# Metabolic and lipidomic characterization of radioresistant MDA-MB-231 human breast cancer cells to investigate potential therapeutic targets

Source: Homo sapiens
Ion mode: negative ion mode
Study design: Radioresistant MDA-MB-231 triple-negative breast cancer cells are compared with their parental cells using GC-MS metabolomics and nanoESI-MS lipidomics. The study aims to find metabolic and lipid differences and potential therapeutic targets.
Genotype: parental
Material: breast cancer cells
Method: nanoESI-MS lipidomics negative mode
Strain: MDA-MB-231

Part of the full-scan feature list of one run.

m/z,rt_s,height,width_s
1064.0,22,2.7e3,5
649.0,22,2.3e3,7
588.0,23,5.3e3,5
819.4,23,3.4e3,2
812.5,23,3.0e3,12
509.1,23,6.4e3,9
747.7,23,5.2e3,2
583.6,23,4.2e3,3
592.1,23,4.0e3,13
632.9,23,3.6e3,11
776.6,23,3.5e3,9
792.5,23,3.4e3,10
593.2,23,3.1e3,8
593.0,23,3.0e3,8
775.3,23,2.7e3,6
580.1,23,3.8e3,8
580.3,23,3.5e3,1
533.1,23,3.2e3,6
550.1,23,3.1e3,8
579.1,23,2.5e3,4
818.7,23,3.8e3,2
507.1,23,3.2e3,7
746.6,23,3.1e3,5
550.9,23,3.0e3,5
606.2,23,3.0e3,4
555.2,23,2.4e3,1
1046.1,23,2.3e3,1
539.1,23,6.3e3,9
607.0,23,5.6e3,11
816.4,23,3.2e3,3
804.5,23,2.7e3,5
790.3,23,4.5e3,5
784.5,23,3.4e3,1
831.5,23,3.3e3,4
794.5,23,3.2e3,3
864.3,23,2.8e3,1
511.9,23,2.6e3,3
846.4,23,2.5e3,3
782.5,23,2.4e3,4
808.5,23,5.4e3,7
578.3,23,3.6e3,1
588.8,23,3.5e3,6
615.1,23,3.2e3,12
580.5,23,3.0e3,4
819.4,23,2.7e3,2
748.6,24,4.9e3,4
810.1,24,4.7e3,14
719.6,24,3.9e3,5
834.5,24,3.9e3,12
716.6,24,2.7e3,6
809.1,24,4.9e3,10
1041.8,24,3.2e3,10
591.2,24,2.9e3,5
532.9,24,2.9e3,2
764.6,24,2.7e3,4
623.1,24,2.4e3,8
1063.5,24,2.8e3,4
1062.5,24,2.6e3,6
1036.5,24,2.3e3,8
595.1,24,4.9e3,5
750.6,24,3.8e3,5
590.0,24,3.5e3,2
776.6,24,3.0e3,5
745.6,24,2.6e3,4
722.6,24,2.5e3,8
582.7,24,5.9e3,4
1039.2,24,3.1e3,1
632.1,24,2.9e3,9
750.4,24,2.6e3,2
557.8,24,2.5e3,1
597.8,24,2.5e3,13
612.9,24,4.1e3,15
540.2,24,4.0e3,6
1066.8,24,3.9e3,2
630.9,24,3.5e3,12
619.1,24,2.6e3,5
634.8,24,2.6e3,6
512.1,24,2.5e3,8
583.9,24,5.4e3,2
568.1,24,5.1e3,6
1065.8,24,3.3e3,14
819.5,24,3.3e3,6
1085.2,24,3.1e3,1
889.7,24,2.8e3,4
1060.5,24,2.5e3,8
600.1,24,2.5e3,6
857.6,24,2.4e3,4
1013.8,24,2.4e3,2
718.6,24,5.0e3,3
616.3,24,4.8e3,3
591.5,24,3.2e3,3
614.3,24,2.7e3,2
623.0,24,2.6e3,15
1037.6,24,2.3e3,1
567.2,25,4.5e3,8
806.8,25,4.0e3,5
864.6,25,3.8e3,5
1042.6,25,3.0e3,4
630.3,25,2.7e3,8
634.0,25,2.5e3,11
539.0,25,6.3e3,11
790.6,25,3.7e3,2
831.6,25,3.7e3,13
861.8,25,3.2e3,1
1068.6,25,2.9e3,9
622.0,25,2.5e3,8
747.7,25,5.2e3,1
835.8,25,3.8e3,1
837.8,25,3.4e3,2
549.2,25,3.1e3,7
614.2,25,3.0e3,7
593.4,25,2.9e3,4
761.6,25,6.3e3,2
608.2,25,5.6e3,9
818.4,25,4.6e3,8
784.7,25,3.9e3,2
606.6,25,3.8e3,2
581.2,25,3.1e3,10
533.0,25,2.9e3,11
757.2,25,2.4e3,6
596.1,25,4.8e3,14
581.4,25,3.0e3,1
1087.9,25,2.7e3,14
833.3,25,2.7e3,4
873.6,25,2.4e3,7
718.6,25,5.2e3,3
509.5,25,4.2e3,1
766.5,25,3.3e3,8
534.4,25,4.6e3,1
834.1,25,3.8e3,13
746.6,25,3.0e3,4
1037.9,25,2.6e3,4
600.1,25,2.6e3,8
560.5,25,5.1e3,4
758.1,25,4.9e3,7
611.4,25,4.5e3,3
593.2,25,3.4e3,8
632.7,25,2.8e3,4
773.6,25,2.5e3,5
816.5,25,2.5e3,3
511.1,26,5.6e3,4
836.5,26,4.3e3,6
533.3,26,3.4e3,6
805.4,26,3.3e3,1
883.6,26,2.7e3,3
913.6,26,2.5e3,4
1037.4,26,2.5e3,4
812.6,26,2.4e3,6
616.0,26,5.0e3,5
864.6,26,3.8e3,4
559.6,26,5.4e3,8
578.0,26,4.4e3,6
819.6,26,4.0e3,3
809.8,26,3.9e3,8
550.2,26,3.5e3,5
580.1,26,3.3e3,12
596.6,26,3.1e3,2
803.5,26,2.8e3,2
608.2,26,6.2e3,13
835.6,26,5.5e3,6
790.4,26,4.9e3,9
766.7,26,2.8e3,2
618.4,26,2.6e3,2
821.6,26,2.3e3,9
659.2,26,2.3e3,1
775.6,26,3.5e3,12
862.8,26,3.0e3,3
883.6,26,3.0e3,4
593.0,26,3.1e3,3
577.1,26,2.6e3,11
890.5,26,2.3e3,7
538.4,26,5.1e3,5
508.6,26,3.8e3,3
592.3,26,3.5e3,4
864.6,26,3.4e3,7
1044.9,26,2.8e3,5
722.6,26,2.7e3,6
569.1,26,2.4e3,3
610.4,26,6.4e3,7
608.5,26,6.2e3,4
557.0,26,5.0e3,14
748.6,26,4.5e3,5
791.5,26,3.3e3,1
1067.4,26,3.2e3,8
796.5,26,2.3e3,5
1038.6,27,3.0e3,5
576.0,27,2.9e3,14
595.6,27,2.8e3,1
777.6,27,2.3e3,5
838.4,27,2.3e3,8
762.6,27,3.3e3,6
631.0,27,3.1e3,8
624.0,27,2.5e3,15
1088.7,27,2.4e3,5
1040.6,27,4.1e3,6
597.3,27,3.8e3,3
540.0,27,3.5e3,5
552.2,27,3.4e3,15
835.5,27,5.6e3,1
606.4,27,3.6e3,5
539.8,27,3.6e3,3
569.2,27,2.9e3,3
861.6,27,4.8e3,5
592.2,27,4.0e3,13
590.1,27,3.5e3,5
777.6,27,3.3e3,2
1067.4,27,2.9e3,13
510.4,27,2.9e3,3
1090.2,27,2.5e3,9
609.7,27,4.3e3,5
614.3,27,3.0e3,2
616.7,27,2.8e3,1
587.9,27,5.1e3,8
508.8,27,4.4e3,2
593.5,27,3.5e3,3
599.6,27,2.6e3,15
630.3,27,2.6e3,5
1014.6,27,2.5e3,4
757.9,27,4.7e3,5
776.5,27,3.1e3,3
1062.8,27,3.0e3,2
589.7,27,2.6e3,3
716.6,27,2.4e3,2
747.6,28,5.9e3,6
568.2,28,4.8e3,3
759.4,28,4.2e3,2
580.0,28,3.1e3,1
1036.6,28,3.0e3,10
805.2,28,2.7e3,2
610.0,28,5.4e3,7
805.5,28,4.4e3,9
534.0,28,3.5e3,8
617.0,28,3.5e3,8
1042.7,28,2.9e3,3
640.0,28,2.6e3,9
845.4,28,2.4e3,3
559.4,28,4.8e3,1
551.1,28,3.5e3,8
842.3,28,3.0e3,1
506.9,28,2.5e3,3
716.6,28,2.4e3,2
598.1,28,2.4e3,4
579.1,28,2.9e3,6
590.8,28,2.7e3,2
533.0,28,2.5e3,3
718.7,28,5.1e3,1
567.1,28,4.4e3,9
614.2,28,3.4e3,6
590.1,28,3.3e3,7
886.6,28,5.8e3,4
719.7,28,4.0e3,5
759.1,28,3.8e3,3
550.1,28,3.6e3,11
613.3,28,3.6e3,6
774.4,28,2.9e3,9
911.6,28,2.6e3,4
883.5,28,2.6e3,3
830.9,28,2.5e3,5
595.1,28,5.7e3,9
861.6,28,4.1e3,4
889.7,28,3.9e3,3
1012.5,28,2.5e3,14
626.2,28,2.4e3,6
785.1,29,6.1e3,4
835.5,29,5.5e3,7
567.3,29,4.0e3,4
1041.4,29,3.4e3,4
615.6,29,3.2e3,3
607.0,29,5.3e3,12
809.5,29,4.4e3,17
866.5,29,2.7e3,1
512.1,29,2.5e3,9
642.0,29,2.4e3,7
718.6,29,4.8e3,3
836.5,29,4.7e3,11
508.5,29,2.9e3,1
1068.5,29,2.9e3,4
1066.4,29,2.9e3,7
1062.3,29,2.6e3,3
1046.4,29,2.5e3,2
888.5,29,3.8e3,4
550.4,29,3.2e3,4
618.0,29,3.0e3,12
746.4,29,2.9e3,4
631.9,29,2.6e3,7
840.5,29,2.5e3,3
748.6,29,4.7e3,6
833.7,29,3.8e3,8
812.5,29,2.9e3,3
1074.4,29,2.5e3,2
614.7,29,2.4e3,3
597.5,29,2.3e3,2
833.6,29,3.8e3,14
582.0,29,3.7e3,4
510.2,29,3.3e3,11
508.2,29,2.6e3,7
1086.8,29,2.6e3,5
1089.6,29,2.6e3,3
640.1,29,2.6e3,7
750.6,29,2.6e3,3
804.5,29,2.5e3,5
783.7,29,3.6e3,5
834.6,29,3.5e3,7
792.4,29,2.7e3,6
612.0,30,5.2e3,14
1043.9,30,2.8e3,6
811.5,30,2.5e3,6
549.1,30,2.5e3,8
778.5,30,2.4e3,10
617.3,30,2.4e3,1
568.3,30,5.0e3,2
592.1,30,3.5e3,4
821.6,30,2.9e3,8
822.5,30,2.8e3,6
1088.8,30,2.4e3,4
863.6,30,5.9e3,6
607.1,30,5.1e3,5
509.6,30,3.7e3,2
834.4,30,3.6e3,3
632.6,30,2.8e3,2
816.3,30,2.6e3,3
612.4,30,4.5e3,6
842.3,30,3.1e3,2
580.4,30,2.9e3,4
862.6,30,2.7e3,9
759.1,30,4.7e3,3
613.2,30,4.0e3,8
592.2,30,3.9e3,6
819.5,30,3.8e3,5
806.6,30,3.5e3,6
557.5,30,3.4e3,5
592.5,30,3.2e3,3
773.6,30,2.9e3,4
883.6,30,2.8e3,6
615.2,30,2.6e3,9
558.0,30,3.6e3,6
762.4,30,3.5e3,2
576.2,30,3.3e3,4
533.0,30,3.0e3,5
510.0,30,3.0e3,15
539.1,30,6.0e3,8
557.0,30,5.1e3,11
595.3,30,4.7e3,4
816.5,30,2.8e3,7
600.3,30,2.6e3,3
1062.2,30,2.6e3,2
630.2,30,2.3e3,3
508.1,30,2.3e3,7
861.6,30,4.7e3,4
632.3,30,3.7e3,4
623.0,30,2.4e3,6
762.2,31,3.5e3,6
599.8,31,2.8e3,10
732.3,31,2.5e3,12
1040.8,31,3.8e3,5
775.7,31,3.3e3,7
844.4,31,2.8e3,7
619.0,31,2.6e3,18
838.5,31,2.3e3,5
509.2,31,6.2e3,6
1067.4,31,3.9e3,6
1043.0,31,3.2e3,9
820.5,31,2.9e3,11
846.4,31,2.7e3,4
1088.3,31,2.4e3,6
511.2,31,5.9e3,2
805.4,31,3.9e3,12
750.7,31,2.8e3,3
814.5,31,2.5e3,6
857.6,31,2.4e3,6
863.7,31,6.1e3,4
784.4,31,4.1e3,4
837.6,31,3.3e3,4
591.8,31,3.0e3,4
819.9,31,2.3e3,2
759.7,31,6.2e3,2
582.5,31,5.6e3,10
718.8,31,4.1e3,1
831.8,31,4.1e3,9
507.1,31,3.0e3,11
641.9,31,2.9e3,3
1066.0,31,2.6e3,3
749.6,31,2.6e3,6
595.2,31,5.0e3,12
589.0,31,4.4e3,19
632.9,31,3.3e3,16
767.5,31,2.6e3,3
805.0,31,2.5e3,1
1013.6,31,2.4e3,7
610.9,31,6.3e3,13
588.7,31,3.6e3,3
1042.4,31,3.4e3,5
748.3,31,3.3e3,2
1070.6,31,3.0e3,3
567.5,31,2.7e3,1
716.5,31,2.5e3,6
568.0,32,5.0e3,3
784.1,32,4.3e3,15
888.7,32,4.3e3,5
758.9,32,3.9e3,3
